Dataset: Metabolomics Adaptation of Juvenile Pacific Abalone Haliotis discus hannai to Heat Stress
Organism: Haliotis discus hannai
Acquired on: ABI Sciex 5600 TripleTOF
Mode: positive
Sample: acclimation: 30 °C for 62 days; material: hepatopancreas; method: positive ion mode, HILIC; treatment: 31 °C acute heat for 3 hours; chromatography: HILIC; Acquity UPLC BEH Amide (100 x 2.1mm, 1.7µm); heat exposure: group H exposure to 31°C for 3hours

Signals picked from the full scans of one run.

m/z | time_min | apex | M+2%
597.429 | 5.17 | 2.0e3 | -
386.262 | 5.17 | 2.0e3 | -
362.238 | 5.18 | 1.5e4 | -
76.075 | 5.18 | 9.6e3 | -
353.225 | 5.18 | 8.1e3 | -
302.216 | 5.18 | 8.1e3 | -
144.101 | 5.18 | 6.5e3 | -
486.334 | 5.18 | 5.4e3 | -
598.413 | 5.18 | 4.4e3 | -
442.325 | 5.18 | 3.3e3 | -
684.197 | 5.18 | 2.5e3 | -
530.386 | 5.18 | 2.0e3 | -
427.200 | 5.18 | 1.8e3 | -
358.232 | 5.19 | 1.6e4 | -
329.242 | 5.19 | 1.3e4 | -
328.258 | 5.19 | 5.3e3 | -
273.180 | 5.19 | 5.2e3 | -
199.151 | 5.19 | 5.2e3 | -
348.070 | 5.19 | 3.6e3 | -
314.242 | 5.19 | 3.3e3 | -
369.247 | 5.19 | 2.6e3 | -
175.090 | 5.19 | 2.5e3 | -
540.287 | 5.19 | 2.0e3 | -
343.222 | 5.19 | 1.8e3 | -
253.152 | 5.20 | 5.9e3 | -
123.079 | 5.20 | 3.2e3 | -
569.361 | 5.20 | 3.1e3 | -
329.003 | 5.20 | 2.6e3 | -
345.235 | 5.20 | 2.2e3 | -
376.030 | 5.20 | 2.2e3 | -
482.401 | 5.20 | 1.7e3 | -
678.284 | 5.20 | 1.7e3 | -
242.137 | 5.21 | 1.8e4 | -
485.331 | 5.21 | 1.3e4 | -
231.169 | 5.21 | 1.3e4 | -
200.048 | 5.21 | 1.2e4 | -
264.143 | 5.21 | 1.2e4 | -
114.090 | 5.21 | 1.1e4 | -
112.086 | 5.21 | 9.2e3 | -
294.099 | 5.21 | 8.5e3 | -
